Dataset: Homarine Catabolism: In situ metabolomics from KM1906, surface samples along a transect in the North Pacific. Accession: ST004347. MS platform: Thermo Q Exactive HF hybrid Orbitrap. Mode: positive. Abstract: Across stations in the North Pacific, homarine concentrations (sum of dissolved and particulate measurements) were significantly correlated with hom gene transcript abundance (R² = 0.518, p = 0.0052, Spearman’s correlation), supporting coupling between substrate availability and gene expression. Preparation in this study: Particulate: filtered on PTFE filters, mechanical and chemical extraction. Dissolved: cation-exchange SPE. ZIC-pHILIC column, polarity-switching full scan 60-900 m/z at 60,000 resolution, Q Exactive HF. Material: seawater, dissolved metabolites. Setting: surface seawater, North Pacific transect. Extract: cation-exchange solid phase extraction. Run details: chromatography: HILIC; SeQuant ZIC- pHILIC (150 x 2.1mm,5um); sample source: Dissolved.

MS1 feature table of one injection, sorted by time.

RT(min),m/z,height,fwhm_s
3.83,175.050,3.6e4,58
3.83,72.045,2.6e4,25
3.83,202.144,1.6e4,21
3.83,104.037,1.6e4,18
3.87,202.217,2.1e4,15
3.87,278.203,1.8e4,18
3.88,118.123,8.5e4,44
3.88,186.185,2.2e4,74
3.88,316.285,1.6e4,43
3.88,194.997,1.6e4,16
3.90,288.253,1.8e4,20
3.90,306.181,1.7e4,9
3.91,244.264,3.3e4,19
3.91,137.107,2.5e4,101
3.91,149.117,1.7e4,19
3.91,202.032,1.7e4,11
3.91,225.123,1.6e4,10
3.91,533.280,1.6e4,14
3.91,213.113,1.5e4,11
3.93,214.050,3.4e4,52
3.93,68.050,1.9e4,79
3.93,340.348,1.8e4,39
3.93,460.270,1.7e4,16
3.93,229.118,1.6e4,11
3.94,148.039,2.0e4,63
3.94,273.253,2.0e4,59
3.94,155.082,1.7e4,16
3.94,197.154,1.5e4,13
3.94,330.264,1.5e4,16
3.96,318.300,1.7e4,22
3.96,124.076,1.6e4,4
3.96,157.086,1.6e4,6
3.96,150.077,1.5e4,15
3.96,184.038,1.5e4,29
3.97,338.056,3.2e4,11
3.97,284.294,2.0e4,23
3.99,139.061,2.6e4,21
3.99,182.118,1.8e4,26
3.99,101.079,1.6e4,13
4.00,302.305,1.6e4,49
4.00,304.285,1.5e4,7
4.02,114.066,1.7e4,10
4.02,383.114,1.6e4,15
4.02,469.939,1.5e4,48
4.04,84.056,2.0e4,63
4.04,209.102,1.6e4,21
4.04,278.211,1.5e4,36
4.05,89.060,2.0e4,67
4.05,117.066,1.6e4,21
4.07,202.107,1.9e4,19
4.10,60.058,2.1e4,112
4.10,140.045,2.0e4,20
4.10,82.066,1.7e4,21
4.10,152.034,1.5e4,16
4.13,227.212,1.5e4,4
4.14,170.045,5.2e4,20
4.14,150.085,1.9e4,48
4.14,202.144,1.6e4,32
4.14,425.266,1.5e4,19
4.14,170.154,1.5e4,33
4.14,482.405,1.5e4,18
4.16,140.034,8.5e4,37
4.16,115.087,2.9e4,31
4.16,416.373,1.6e4,12
4.16,371.327,1.6e4,8
4.16,138.091,1.5e4,21
4.18,209.013,2.4e4,179
4.18,180.102,2.2e4,46
4.18,198.149,1.8e4,31
4.18,401.887,1.7e4,13
4.18,122.024,1.6e4,29
4.18,366.373,1.6e4,7
4.19,154.050,2.8e4,35
4.19,112.040,2.4e4,36
4.19,225.134,1.6e4,24
4.21,246.243,2.1e4,82
4.21,228.123,1.8e4,62
4.22,218.072,2.2e4,44
4.22,382.130,1.7e4,37
4.22,126.055,1.6e4,12
4.22,170.117,1.6e4,15
4.22,318.300,1.5e4,22
4.22,275.277,1.5e4,14
4.24,84.058,2.7e4,71
4.24,123.117,1.9e4,12
4.24,173.128,1.5e4,35
4.25,275.175,1.8e4,9
4.25,183.169,1.7e4,82
4.25,136.076,1.7e4,37
4.28,141.091,2.0e4,103
4.28,135.055,1.9e4,36
4.32,235.108,4.8e4,37
4.32,196.091,2.0e4,49
4.32,184.038,1.9e4,12
4.32,437.345,1.5e4,8
4.35,141.113,7.0e4,6
4.35,115.076,1.8e4,20
4.36,112.051,4.5e4,34
4.36,136.051,2.6e4,29
4.36,95.019,2.0e4,119
4.36,288.253,1.9e4,13
4.36,113.035,1.8e4,30
4.36,142.004,1.7e4,85
4.36,215.045,1.6e4,21
4.36,216.159,1.5e4,36
4.36,497.969,1.5e4,7
4.38,117.066,1.5e4,11
4.38,681.484,1.5e4,9
4.39,185.154,1.7e4,38
4.39,133.063,1.6e4,27
4.39,104.037,1.6e4,22
4.39,179.064,1.5e4,8
4.41,258.170,5.1e4,21
4.41,313.996,4.8e4,158
4.41,416.373,1.9e4,12
4.41,356.279,1.8e4,61
4.41,153.077,1.7e4,36
4.41,355.934,1.5e4,8
4.41,114.066,1.5e4,14
4.43,405.135,3.4e4,28
4.43,164.107,1.5e4,9
4.43,157.086,1.5e4,8
4.44,186.066,2.3e4,47
4.47,432.238,1.5e4,23
4.47,230.085,1.5e4,7
4.47,356.880,1.5e4,14
4.49,227.305,1.9e4,29
4.49,201.074,1.9e4,35
4.49,251.223,1.7e4,59
4.50,273.253,1.7e4,65
4.50,322.910,1.5e4,13
4.52,399.891,1.8e4,93
4.53,173.043,2.2e4,42
4.57,64.016,8.7e4,67
4.57,342.107,3.8e4,199
4.57,140.071,3.2e4,36
4.57,200.128,2.1e4,92
4.57,218.936,1.8e4,94
4.57,105.070,1.6e4,29
4.58,62.982,6.2e4,23
4.58,104.107,2.1e4,55
4.61,134.118,3.9e4,29
4.61,168.065,2.8e4,54
4.61,289.248,2.6e4,67
4.61,156.991,2.2e4,91
4.61,86.055,1.7e4,12
4.64,278.903,3.5e4,27
4.64,208.934,2.0e4,74
4.64,160.133,1.8e4,53
4.64,84.081,1.7e4,73
4.64,275.277,1.5e4,9
4.66,145.040,3.3e4,34
4.66,226.211,1.7e4,35
4.66,170.118,1.7e4,7
4.66,394.352,1.7e4,11
4.66,437.345,1.5e4,12
4.67,246.134,2.7e4,26
4.67,198.149,1.7e4,20
4.67,130.109,1.5e4,16
4.69,268.104,2.5e4,28
4.69,127.112,1.7e4,43
4.69,216.159,1.6e4,20
4.69,71.050,1.6e4,7
4.69,316.285,1.5e4,31
4.71,105.034,2.1e4,145
4.71,188.005,1.6e4,18
4.71,337.329,1.5e4,10
4.72,89.060,1.8e4,37
4.72,208.118,1.7e4,26
4.74,218.211,1.9e4,71
4.74,211.169,1.5e4,12
4.75,180.102,2.7e4,48
4.75,181.014,2.1e4,50
4.77,140.143,2.5e4,89
4.77,262.144,2.4e4,7
4.77,97.042,2.2e4,28
4.77,227.302,2.1e4,19
4.77,186.008,2.0e4,33
4.77,131.162,1.5e4,22
4.78,399.109,3.8e4,39
4.78,189.148,1.8e4,29
4.78,210.076,1.7e4,19
4.80,292.014,8.7e4,855
4.80,126.066,2.3e4,46
4.80,709.515,2.0e4,27
4.80,165.139,1.9e4,49
4.80,170.154,1.8e4,30
4.80,261.143,1.6e4,10
4.80,153.077,1.6e4,33
4.80,209.154,1.5e4,22
4.81,160.023,2.1e4,9
4.81,180.982,1.8e4,21
4.81,371.327,1.7e4,26
4.81,192.138,1.5e4,26
4.83,456.883,2.8e4,21
4.83,185.117,1.7e4,74
4.83,148.039,1.5e4,16
4.84,115.050,2.1e4,20
4.84,142.086,2.0e4,79
4.86,312.229,3.2e4,43
